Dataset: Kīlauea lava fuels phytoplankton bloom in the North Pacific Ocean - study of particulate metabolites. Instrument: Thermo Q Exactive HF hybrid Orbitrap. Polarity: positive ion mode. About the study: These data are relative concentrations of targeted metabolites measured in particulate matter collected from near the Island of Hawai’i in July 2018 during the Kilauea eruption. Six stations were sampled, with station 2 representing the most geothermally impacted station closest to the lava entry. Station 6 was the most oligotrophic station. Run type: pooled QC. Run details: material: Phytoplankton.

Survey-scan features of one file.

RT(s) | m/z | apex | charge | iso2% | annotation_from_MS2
61 | 186.1125 | 1.8e6 | 1 | - |
61 | 121.0398 | 2.8e6 | 1 | - |
61 | 260.1129 | 2.0e6 | - | - | C11H18NO6+
61 | 139.0502 | 1.7e6 | - | - | C6H7N2O2+
61 | 100.1125 | 7.8e5 | - | - |
62 | 268.1040 | 1.3e7 | 1 | 1 |
62 | 273.0891 | 5.5e6 | 1 | - |
62 | 136.0618 | 2.4e6 | - | - |
64 | 217.1046 | 1.2e7 | 1 | - |
64 | 195.1228 | 2.5e6 | 1 | - |
64 | 301.1395 | 7.4e5 | 1 | - | C13H21N2O6+
64 | 137.0458 | 1.1e7 | 1 | - |
64 | 168.0516 | 2.7e6 | - | - |
65 | 157.0835 | 6.0e6 | 1 | - |
65 | 257.1860 | 1.1e6 | 1 | - |
65 | 199.1805 | 7.8e5 | - | - |
66 | 164.0567 | 2.4e6 | - | - |
66 | 284.0989 | 7.1e5 | - | - | C10H14N5O5+
67 | 174.1365 | 2.7e6 | 1 | - |
67 | 128.1311 | 1.5e6 | - | - |
68 | 166.0863 | 6.3e6 | 1 | - | C9H12NO2+
68 | 120.0810 | 5.3e6 | 1 | - | C8H10N+
70 | 285.1444 | 6.5e6 | 1 | 2 | C13H21N2O5+
70 | 252.1091 | 1.1e6 | 1 | - |
73 | 157.0835 | 4.5e6 | 1 | - |
73 | 135.1016 | 1.5e6 | 1 | - |
74 | 137.0458 | 8.2e5 | - | - |
77 | 194.1176 | 2.1e6 | 1 | - |
79 | 261.1309 | 3.4e6 | 1 | - |
79 | 239.1489 | 2.9e6 | 1 | - |
79 | 100.0761 | 1.8e6 | 1 | - |
79 | 256.1755 | 9.5e5 | - | - |
79 | 284.2068 | 8.0e5 | 1 | - |
80 | 118.0654 | 2.4e6 | - | - |
80 | 152.0567 | 8.1e5 | - | - |
80 | 158.9614 | 1.6e6 | - | - |
85 | 120.0238 | 1.0e6 | - | - |
86 | 239.1754 | 1.6e6 | 1 | - |
97 | 171.9930 | 9.6e5 | - | - |
97 | 114.0916 | 2.1e6 | 1 | - |
98 | 300.2017 | 2.5e6 | 1 | 2 |
98 | 283.1752 | 1.5e6 | 1 | - |
98 | 305.1571 | 1.3e6 | 1 | - |
98 | 194.0673 | 8.7e5 | - | - |
100 | 120.0238 | 1.0e6 | - | - |
108 | 130.1592 | 1.2e6 | 1 | - |
112 | 120.0238 | 1.1e6 | - | - |
116 | 208.1161 | 9.6e5 | 1 | - |
117 | 205.0973 | 1.8e6 | 1 | - | C11H13N2O2+
117 | 191.0895 | 9.8e5 | 1 | - |
117 | 188.0706 | 1.8e6 | 1 | - |
124 | 149.0234 | 1.2e6 | 1 | - |
126 | 344.2280 | 2.8e6 | 1 | 3 | C14H30O8 [M+NH4]+
127 | 113.9640 | 2.7e6 | - | - |
142 | 148.1058 | 6.4e7 | 1 | - |
142 | 165.1325 | 1.1e7 | 1 | - |
142 | 149.1092 | 6.7e6 | 1 | - |
142 | 147.0997 | 4.9e6 | - | - |
143 | 164.1263 | 7.6e5 | - | - |
153 | 214.0895 | 5.9e7 | 1 | 5 |
153 | 95.0497 | 4.6e6 | 1 | - |
153 | 118.0654 | 4.1e6 | - | - |
153 | 158.0271 | 2.9e6 | - | - | C6H8NO2S+
153 | 141.0005 | 2.0e6 | 1 | - |
153 | 231.1163 | 8.8e5 | 1 | 5 |
156 | 178.1339 | 3.7e6 | 1 | - |
167 | 388.2543 | 1.9e6 | 1 | 3 | C16H34O9 [M+NH4]+
171 | 120.0238 | 1.2e6 | - | - |
171 | 131.9744 | 9.0e5 | - | - |
179 | 163.1329 | 1.1e6 | 1 | - |
185 | 196.0908 | 8.7e5 | 1 | - |
185 | 150.0853 | 8.1e5 | 1 | - |
218 | 432.2806 | 1.5e6 | 1 | 4 |
222 | 122.5473 | 1.2e6 | - | - |
225 | 217.1071 | 7.4e5 | 1 | - |
233 | 122.5473 | 1.5e6 | - | - |
236 | 170.1176 | 1.2e6 | 1 | - |
236 | 188.1282 | 8.6e5 | 1 | - | C9H18NO3+
248 | 476.3070 | 1.4e6 | 1 | 4 |
256 | 383.1531 | 3.4e6 | 1 | 4 |
258 | 158.0029 | 9.4e5 | - | - |
259 | 121.9664 | 2.2e6 | 1 | 47 |
259 | 144.9821 | 6.1e7 | 1 | 45 |
259 | 103.9559 | 1.8e6 | 1 | 44 |
267 | 567.3742 | 1.3e6 | 1 | 7 |
270 | 520.3332 | 9.2e5 | 1 | 6 | C22H50NO12+
278 | 199.9881 | 1.3e6 | - | - |
297 | 182.1087 | 9.7e5 | 1 | - |
298 | 181.1019 | 7.1e6 | 1 | 2 |
298 | 134.0903 | 1.8e6 | 1 | 6 |
298 | 135.0966 | 1.2e6 | 1 | - |
298 | 133.0841 | 9.7e5 | - | - |
298 | 180.0957 | 9.2e5 | - | - |
298 | 151.0547 | 9.0e5 | 2 | - |
298 | 171.5679 | 9.0e5 | 2 | - |
372 | 143.0396 | 2.5e6 | - | - |
377 | 97.9918 | 4.0e6 | - | - |
389 | 200.1466 | 1.4e6 | - | - |
410 | 167.0128 | 9.4e6 | - | - |
441 | 164.0669 | 1.7e6 | - | - |
